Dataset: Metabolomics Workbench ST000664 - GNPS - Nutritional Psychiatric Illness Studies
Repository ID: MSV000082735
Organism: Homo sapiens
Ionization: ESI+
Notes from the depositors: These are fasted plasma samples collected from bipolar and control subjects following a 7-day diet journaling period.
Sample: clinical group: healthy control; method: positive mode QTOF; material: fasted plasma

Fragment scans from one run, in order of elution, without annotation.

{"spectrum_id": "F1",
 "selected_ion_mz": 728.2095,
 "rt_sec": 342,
 "mzs": [124.9976, 184.0720, 185.0754],
 "intensities": [2, 100, 19]}

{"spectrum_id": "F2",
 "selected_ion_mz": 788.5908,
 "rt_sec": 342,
 "mzs": [184.0728, 730.5361, 788.5797],
 "intensities": [15, 100, 29]}

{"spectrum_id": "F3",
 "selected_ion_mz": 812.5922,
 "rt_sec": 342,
 "mzs": [184.0704, 185.0768, 625.5121, 627.5144, 627.5361, 671.5672, 695.4464, 752.5164, 754.5365, 754.5945, 755.5526, 804.5353],
 "intensities": [28, 2, 3, 10, 6, 2, 2, 12, 100, 7, 2, 2]}

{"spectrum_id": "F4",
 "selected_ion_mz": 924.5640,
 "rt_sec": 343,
 "mzs": [184.0723, 730.5341, 924.5645],
 "intensities": [10, 100, 28]}

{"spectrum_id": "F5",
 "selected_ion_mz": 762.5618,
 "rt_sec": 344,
 "mzs": [184.0728, 621.4880, 704.4945, 704.5309, 704.5719, 760.0727, 760.1514, 762.5568],
 "intensities": [17, 14, 1, 1, 1, 1, 1, 100]}

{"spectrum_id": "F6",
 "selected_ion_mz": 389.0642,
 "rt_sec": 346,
 "mzs": [116.9680, 134.9780, 195.0363, 371.0543, 389.0652],
 "intensities": [31, 4, 100, 20, 6]}

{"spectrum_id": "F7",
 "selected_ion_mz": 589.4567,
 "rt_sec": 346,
 "mzs": [59.0639, 195.0255, 201.0377, 201.0483, 219.0644, 395.0719, 427.0019, 429.3724, 439.1890, 469.0544, 531.4034, 572.4325, 572.4741, 589.4543],
 "intensities": [15, 1, 3, 11, 6, 34, 5, 3, 3, 8, 11, 15, 5, 100]}

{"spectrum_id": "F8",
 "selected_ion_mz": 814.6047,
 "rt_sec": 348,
 "mzs": [184.0731, 756.5527, 814.6027],
 "intensities": [15, 100, 18]}

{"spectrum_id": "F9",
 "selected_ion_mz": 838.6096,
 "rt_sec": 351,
 "mzs": [184.0732, 780.5482, 838.6016],
 "intensities": [14, 100, 13]}

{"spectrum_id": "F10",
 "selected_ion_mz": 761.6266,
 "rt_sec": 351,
 "mzs": [184.0732, 703.5710],
 "intensities": [31, 100]}

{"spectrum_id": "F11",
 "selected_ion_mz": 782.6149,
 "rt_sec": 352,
 "mzs": [125.0002, 184.0736, 185.0766, 186.0784, 780.0504],
 "intensities": [3, 100, 36, 14, 8]}

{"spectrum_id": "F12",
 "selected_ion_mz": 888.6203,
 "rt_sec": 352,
 "mzs": [184.0741, 628.5357, 830.5639, 888.6231],
 "intensities": [11, 6, 100, 17]}

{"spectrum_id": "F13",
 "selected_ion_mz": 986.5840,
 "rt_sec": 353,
 "mzs": [184.0746, 781.5705, 792.5529, 926.4881, 926.5240, 926.6024, 986.5936],
 "intensities": [6, 3, 100, 3, 3, 4, 9]}

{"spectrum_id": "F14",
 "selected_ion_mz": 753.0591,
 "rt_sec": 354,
 "mzs": [184.0711, 487.2417, 524.3018, 524.3406, 542.4640, 542.4924, 619.4713, 666.4803, 703.5684, 703.6006, 704.5505, 704.6024, 725.5544, 725.6081, 726.5679, 743.4419, 743.4595, 753.0571],
 "intensities": [45, 3, 3, 3, 4, 11, 14, 29, 51, 14, 3, 3, 100, 3, 5, 6, 9, 12]}

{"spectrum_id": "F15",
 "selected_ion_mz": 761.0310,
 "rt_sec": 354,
 "mzs": [184.0726, 502.4954, 524.3202, 632.9147, 685.5693, 703.5693, 761.0391],
 "intensities": [29, 3, 4, 4, 3, 100, 47]}

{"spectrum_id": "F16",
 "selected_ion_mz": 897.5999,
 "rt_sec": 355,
 "mzs": [184.0724, 703.5717, 897.5983],
 "intensities": [20, 100, 21]}

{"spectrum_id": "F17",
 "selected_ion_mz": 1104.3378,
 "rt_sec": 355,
 "mzs": [184.0719, 542.4771, 666.4725, 666.5027, 703.5735, 704.5913, 725.5521, 726.5498, 743.4531, 780.5522, 802.5031, 802.5349, 963.6223, 1104.3319],
 "intensities": [15, 2, 13, 5, 100, 7, 93, 12, 5, 20, 2, 17, 2, 23]}

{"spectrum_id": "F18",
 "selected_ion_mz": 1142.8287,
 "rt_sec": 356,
 "mzs": [184.0712, 619.4637, 666.4817, 703.5739, 704.5817, 725.5565, 725.5958, 726.5455, 726.5703, 780.5407, 780.5720, 781.5272, 802.5198, 802.5486, 803.5186, 803.5880, 1038.5266, 1142.8157],
 "intensities": [13, 3, 9, 100, 12, 60, 4, 4, 5, 21, 8, 5, 18, 15, 7, 3, 3, 34]}

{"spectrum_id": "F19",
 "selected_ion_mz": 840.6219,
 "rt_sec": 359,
 "mzs": [184.0742, 782.5668, 840.6193],
 "intensities": [13, 100, 14]}

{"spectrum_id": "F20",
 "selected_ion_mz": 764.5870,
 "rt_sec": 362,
 "mzs": [184.0737, 623.5045, 706.5374],
 "intensities": [23, 22, 100]}

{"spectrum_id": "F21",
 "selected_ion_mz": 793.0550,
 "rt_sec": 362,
 "mzs": [184.0724, 369.3517, 370.3530, 388.3621, 405.3891, 603.5500, 604.5551, 756.5458, 757.5466, 778.5309, 778.5629, 779.5493, 780.5294, 782.5641, 783.5513, 783.5789, 784.5461, 785.5792],
 "intensities": [100, 12, 32, 13, 17, 18, 32, 27, 12, 25, 27, 32, 25, 74, 12, 24, 14, 12]}

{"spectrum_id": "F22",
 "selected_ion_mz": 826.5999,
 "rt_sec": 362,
 "mzs": [184.0735, 643.4751, 768.5511],
 "intensities": [16, 2, 100]}

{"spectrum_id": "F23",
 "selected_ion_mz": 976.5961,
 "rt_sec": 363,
 "mzs": [184.0720, 782.5679, 976.5939],
 "intensities": [10, 100, 29]}

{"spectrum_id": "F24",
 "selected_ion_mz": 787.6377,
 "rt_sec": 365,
 "mzs": [184.0734, 727.5678, 729.5878],
 "intensities": [34, 7, 100]}

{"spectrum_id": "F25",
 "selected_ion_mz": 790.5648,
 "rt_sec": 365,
 "mzs": [184.0736, 369.3518, 404.3857, 731.4656, 732.5532, 751.5682, 752.5790, 790.5733],
 "intensities": [19, 35, 13, 2, 100, 2, 2, 62]}

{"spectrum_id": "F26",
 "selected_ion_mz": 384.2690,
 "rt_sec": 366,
 "mzs": [72.0824, 81.0700, 86.0983, 100.1122, 118.1223, 118.9202, 136.9280, 162.9460, 180.9568, 184.0763, 222.0182, 240.0322, 253.1559, 262.2540, 264.2704, 311.2935, 375.2684, 384.2733],
 "intensities": [2, 2, 2, 11, 3, 3, 2, 23, 2, 3, 8, 3, 2, 13, 5, 71, 27, 100]}

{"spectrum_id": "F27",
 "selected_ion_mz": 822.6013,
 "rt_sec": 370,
 "mzs": [184.0719, 764.5520, 822.5898],
 "intensities": [23, 63, 100]}

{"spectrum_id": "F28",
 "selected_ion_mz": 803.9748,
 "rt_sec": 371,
 "mzs": [184.0731, 185.0761, 621.4841, 745.4709, 745.5092, 745.5547, 782.5679, 783.5739, 784.5738],
 "intensities": [92, 9, 7, 5, 2, 4, 83, 100, 31]}

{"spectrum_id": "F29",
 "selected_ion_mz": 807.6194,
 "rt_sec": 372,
 "mzs": [86.0979, 125.0003, 166.0630, 184.0733, 184.8506, 184.9633, 185.0758, 496.3372, 497.3413, 551.3314, 624.5020, 804.9857],
 "intensities": [5, 11, 2, 100, 5, 6, 37, 4, 4, 3, 3, 22]}

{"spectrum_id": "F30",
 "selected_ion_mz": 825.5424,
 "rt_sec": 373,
 "mzs": [184.0725, 367.2016, 478.3286, 514.2941, 550.3264, 623.5054, 661.4171, 661.4474, 697.4220, 712.2726, 766.5375, 767.5748, 785.4177, 806.5630, 807.5726, 808.5738, 823.0229, 825.5422],
 "intensities": [5, 1, 11, 1, 17, 7, 2, 1, 4, 2, 1, 8, 1, 6, 3, 2, 1, 100]}

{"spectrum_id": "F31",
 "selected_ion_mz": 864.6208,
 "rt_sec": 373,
 "mzs": [184.0734, 806.5653, 864.6201],
 "intensities": [12, 100, 14]}

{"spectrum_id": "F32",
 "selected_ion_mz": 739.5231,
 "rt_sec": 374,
 "mzs": [556.5051, 680.4965],
 "intensities": [63, 100]}

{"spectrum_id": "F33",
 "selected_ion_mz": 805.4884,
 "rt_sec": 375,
 "mzs": [146.9826, 184.0726, 600.4999, 621.4811, 622.4868, 745.4777, 746.4765, 759.5792, 769.4800, 782.5642, 783.5751],
 "intensities": [4, 24, 9, 16, 96, 14, 100, 6, 3, 22, 3]}

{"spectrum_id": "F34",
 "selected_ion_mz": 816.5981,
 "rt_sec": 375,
 "mzs": [184.0732, 758.5687, 782.5731, 783.5719, 816.6096],
 "intensities": [17, 100, 3, 2, 21]}

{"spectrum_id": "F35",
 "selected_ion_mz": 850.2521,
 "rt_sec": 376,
 "mzs": [184.0716, 221.0860, 223.0673, 266.9997, 281.0520, 297.0816, 341.0147, 355.0692, 359.0333, 371.1009, 429.0901, 445.1165, 503.0956, 519.1404, 792.5729, 815.1834, 815.2162, 850.2516],
 "intensities": [7, 3, 4, 8, 10, 5, 14, 60, 3, 39, 24, 23, 4, 4, 5, 4, 13, 100]}

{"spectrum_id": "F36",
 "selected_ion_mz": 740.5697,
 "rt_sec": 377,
 "mzs": [86.0945, 184.0732, 313.2755, 556.5196, 557.5020, 599.5050, 599.5686, 680.4811, 681.4894, 681.5400],
 "intensities": [2, 100, 2, 6, 14, 63, 3, 3, 13, 5]}

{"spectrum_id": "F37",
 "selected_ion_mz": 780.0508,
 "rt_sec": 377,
 "mzs": [146.9811, 184.0729, 185.0752, 575.4965, 597.4824, 721.4742, 758.5676, 759.5707, 760.5720],
 "intensities": [2, 60, 7, 3, 12, 15, 70, 100, 48]}

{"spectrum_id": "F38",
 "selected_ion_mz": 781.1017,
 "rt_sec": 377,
 "mzs": [146.9809, 184.0728, 185.0754, 186.0758, 575.5044, 576.5037, 597.4824, 598.4863, 621.5052, 721.4771, 722.4754, 745.4734, 758.5670, 759.5735, 760.5756, 761.5748, 762.5762, 779.0482],
 "intensities": [14, 100, 10, 4, 13, 11, 52, 37, 4, 48, 54, 9, 53, 57, 66, 36, 11, 3]}

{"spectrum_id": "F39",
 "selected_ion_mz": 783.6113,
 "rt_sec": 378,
 "mzs": [86.0976, 125.0002, 184.0732, 184.8501, 184.9626, 185.0760, 496.3391, 497.3403, 781.0643],
 "intensities": [4, 9, 100, 3, 7, 37, 3, 4, 16]}

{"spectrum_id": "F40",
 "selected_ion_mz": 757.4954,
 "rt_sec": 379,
 "mzs": [124.9983, 184.0727, 185.0766, 185.7769, 496.3426],
 "intensities": [5, 100, 7, 3, 2]}

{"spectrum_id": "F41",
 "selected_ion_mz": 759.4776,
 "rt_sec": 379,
 "mzs": [86.0977, 125.0002, 166.0628, 184.0730, 184.8501, 184.8659, 184.9625, 185.0753, 496.3384, 497.3423, 503.3286, 576.5059, 757.1392],
 "intensities": [5, 12, 3, 100, 6, 3, 7, 39, 4, 6, 3, 4, 23]}

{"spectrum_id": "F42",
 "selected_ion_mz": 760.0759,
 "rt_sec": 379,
 "mzs": [86.0977, 125.0001, 184.0731, 185.0760, 186.0771, 757.1356, 758.1327],
 "intensities": [4, 8, 100, 34, 6, 5, 2]}

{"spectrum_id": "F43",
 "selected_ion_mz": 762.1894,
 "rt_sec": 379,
 "mzs": [124.9999, 184.0729, 185.0760, 186.0776, 187.0800, 759.5635, 760.1476, 760.5422, 760.5863],
 "intensities": [3, 100, 42, 34, 7, 3, 2, 2, 3]}

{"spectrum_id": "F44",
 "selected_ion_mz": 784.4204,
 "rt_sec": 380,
 "mzs": [124.9995, 184.0732, 185.0760, 186.0771, 782.0629],
 "intensities": [3, 100, 32, 13, 7]}

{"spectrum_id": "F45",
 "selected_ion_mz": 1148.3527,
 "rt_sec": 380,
 "mzs": [184.0723, 597.4802, 721.4740, 758.5663, 759.5705, 780.5460, 781.5489, 1148.3378],
 "intensities": [7, 4, 8, 73, 9, 100, 9, 17]}

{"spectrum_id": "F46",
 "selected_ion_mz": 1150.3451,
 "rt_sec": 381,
 "mzs": [184.0723, 758.5654, 759.5671, 760.5746, 780.5439, 781.5483, 782.5566, 783.5721, 784.5721],
 "intensities": [13, 100, 87, 25, 5, 7, 56, 42, 18]}

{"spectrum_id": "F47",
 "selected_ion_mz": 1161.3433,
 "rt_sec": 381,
 "mzs": [184.0729, 598.4976, 721.4850, 745.4922, 758.5670, 759.5703, 760.5724, 780.5488, 780.5983, 781.5524, 782.5671, 783.5615, 783.5927, 784.5974, 804.5537, 805.5483, 806.5677, 1161.3457],
 "intensities": [15, 2, 4, 2, 100, 33, 5, 34, 2, 30, 79, 13, 6, 4, 15, 10, 32, 21]}

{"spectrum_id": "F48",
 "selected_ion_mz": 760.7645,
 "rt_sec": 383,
 "mzs": [86.0976, 124.9998, 184.0732, 185.0759, 186.0775, 497.3427, 758.1349],
 "intensities": [3, 7, 100, 56, 32, 2, 14]}

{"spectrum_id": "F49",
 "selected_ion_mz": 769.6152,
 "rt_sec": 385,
 "mzs": [579.5336, 580.5355, 752.5492],
 "intensities": [14, 100, 7]}

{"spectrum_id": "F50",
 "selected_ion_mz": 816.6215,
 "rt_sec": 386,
 "mzs": [184.0735, 758.5680, 808.5820, 816.6102],
 "intensities": [17, 100, 3, 25]}

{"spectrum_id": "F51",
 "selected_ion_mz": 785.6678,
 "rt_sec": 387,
 "mzs": [86.0980, 125.0004, 166.0625, 184.0732, 184.8504, 184.9628, 185.0757, 522.3540, 523.3578, 602.5181, 783.0687],
 "intensities": [4, 11, 2, 100, 4, 8, 38, 3, 5, 3, 21]}

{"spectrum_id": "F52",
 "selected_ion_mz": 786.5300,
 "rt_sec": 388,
 "mzs": [86.0980, 125.0001, 184.0739, 185.0766, 186.0782, 784.0672],
 "intensities": [2, 5, 100, 47, 21, 13]}

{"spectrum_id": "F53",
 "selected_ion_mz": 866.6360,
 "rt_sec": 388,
 "mzs": [184.0740, 808.5839, 866.6362],
 "intensities": [11, 100, 17]}

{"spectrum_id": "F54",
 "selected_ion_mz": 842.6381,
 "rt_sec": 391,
 "mzs": [184.0735, 784.5807, 842.6335],
 "intensities": [13, 100, 15]}

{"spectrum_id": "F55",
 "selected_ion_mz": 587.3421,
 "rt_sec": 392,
 "mzs": [164.9817, 178.9996, 247.0629, 261.0830, 263.0714, 307.0643, 313.2819, 329.1376, 427.2386, 427.2522, 427.2955, 553.2914, 569.3486],
 "intensities": [6, 2, 15, 3, 3, 9, 5, 3, 46, 100, 4, 10, 19]}

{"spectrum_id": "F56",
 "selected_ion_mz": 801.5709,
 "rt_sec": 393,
 "mzs": [184.0728, 185.0765, 186.0814, 463.3277, 611.4937, 647.4898, 743.5790, 771.5012, 772.5842, 773.6024, 783.6668, 784.5848, 784.6393, 785.5841, 788.5734, 794.5695, 795.5502, 796.5901],
 "intensities": [100, 6, 3, 10, 5, 7, 33, 5, 27, 4, 7, 70, 3, 8, 4, 22, 4, 20]}

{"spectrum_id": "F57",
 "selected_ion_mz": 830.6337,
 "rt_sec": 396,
 "mzs": [184.0734, 647.4980, 771.4896, 772.5834],
 "intensities": [14, 17, 19, 100]}

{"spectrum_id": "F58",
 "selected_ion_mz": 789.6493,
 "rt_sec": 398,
 "mzs": [184.0735, 606.4915, 730.4835, 731.6036, 772.5864, 784.5888],
 "intensities": [35, 6, 27, 100, 5, 4]}

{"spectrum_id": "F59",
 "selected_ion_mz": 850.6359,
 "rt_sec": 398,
 "mzs": [184.0732, 792.5889, 850.6401],
 "intensities": [13, 100, 19]}

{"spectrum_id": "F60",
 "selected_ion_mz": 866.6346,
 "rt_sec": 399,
 "mzs": [184.0733, 808.5840, 866.6313],
 "intensities": [11, 100, 20]}

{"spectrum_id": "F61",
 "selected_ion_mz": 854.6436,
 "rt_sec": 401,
 "mzs": [184.0741, 796.5865, 854.6339],
 "intensities": [13, 100, 34]}

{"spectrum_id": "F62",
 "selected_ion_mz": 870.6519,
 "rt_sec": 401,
 "mzs": [184.0738, 185.0780, 811.6036, 812.6039, 870.6559],
 "intensities": [9, 2, 11, 100, 20]}

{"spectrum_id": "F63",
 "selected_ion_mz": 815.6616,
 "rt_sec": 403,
 "mzs": [184.0728, 185.0775, 186.0762, 630.5559, 632.5103, 755.5079, 756.4868, 756.5162, 757.6210, 797.6355, 797.6599, 812.9989],
 "intensities": [90, 3, 4, 4, 6, 5, 11, 3, 100, 7, 4, 4]}

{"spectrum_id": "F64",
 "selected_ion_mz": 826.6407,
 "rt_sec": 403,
 "mzs": [184.0736, 768.5899, 826.6330],
 "intensities": [14, 100, 20]}

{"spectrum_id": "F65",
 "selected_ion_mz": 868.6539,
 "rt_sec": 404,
 "mzs": [184.0732, 810.5981, 868.6453],
 "intensities": [11, 100, 18]}

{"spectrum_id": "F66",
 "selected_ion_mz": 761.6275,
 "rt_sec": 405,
 "mzs": [86.0978, 125.0003, 166.0633, 184.0732, 184.8508, 184.8657, 184.9626, 185.0755, 496.3378, 497.3405, 505.3451, 578.5191, 759.1462],
 "intensities": [5, 11, 2, 100, 5, 3, 7, 37, 4, 5, 3, 4, 21]}

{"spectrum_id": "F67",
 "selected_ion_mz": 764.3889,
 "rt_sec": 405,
 "mzs": [184.0733, 185.0761, 186.0776, 187.0802, 579.5312, 623.5038, 761.5886, 762.1387],
 "intensities": [100, 49, 46, 9, 74, 5, 17, 6]}

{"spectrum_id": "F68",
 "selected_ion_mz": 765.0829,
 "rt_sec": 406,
 "mzs": [125.0005, 184.0731, 185.0769, 186.0776, 187.0784, 579.5338, 580.5333, 746.5795, 761.5797],
 "intensities": [6, 100, 50, 55, 13, 65, 59, 4, 7]}

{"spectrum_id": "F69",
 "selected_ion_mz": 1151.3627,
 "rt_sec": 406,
 "mzs": [184.0716, 599.4988, 723.4723, 723.5009, 758.1334, 760.5797, 761.5894, 782.5651, 783.5633, 1151.3552],
 "intensities": [7, 3, 4, 6, 2, 82, 10, 100, 14, 21]}

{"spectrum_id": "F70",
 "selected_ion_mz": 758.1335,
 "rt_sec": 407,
 "mzs": [124.9998, 184.0735, 185.0766, 756.1554],
 "intensities": [3, 100, 5, 2]}

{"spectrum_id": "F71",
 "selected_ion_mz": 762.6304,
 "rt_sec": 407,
 "mzs": [86.0976, 124.9997, 184.0730, 185.0759, 186.0775, 760.1433],
 "intensities": [3, 6, 100, 55, 29, 14]}

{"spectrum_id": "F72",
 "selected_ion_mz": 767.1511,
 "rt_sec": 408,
 "mzs": [124.9977, 184.0726, 185.0752, 339.2964, 581.5456, 582.5520, 625.5088, 625.5450, 626.4995, 626.5251, 626.5579, 708.5178, 756.5895, 757.6385, 760.5957, 761.5900, 762.5856, 765.0799],
 "intensities": [4, 100, 12, 2, 6, 3, 7, 4, 7, 15, 6, 6, 6, 4, 10, 3, 23, 4]}

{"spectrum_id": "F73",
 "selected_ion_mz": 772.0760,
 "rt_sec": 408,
 "mzs": [124.9991, 184.0728, 185.0756, 186.0772, 577.5170, 578.5208, 599.4976, 600.5009, 723.4952, 724.4794, 724.5045, 760.5807, 761.5834, 762.6006, 772.0736],
 "intensities": [3, 100, 12, 2, 3, 2, 6, 5, 8, 3, 3, 50, 45, 3, 8]}

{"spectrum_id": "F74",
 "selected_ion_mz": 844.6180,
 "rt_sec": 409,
 "mzs": [184.0733, 786.5984, 834.5970, 835.5941, 836.6031, 837.6117, 844.6232],
 "intensities": [29, 100, 11, 19, 13, 6, 100]}
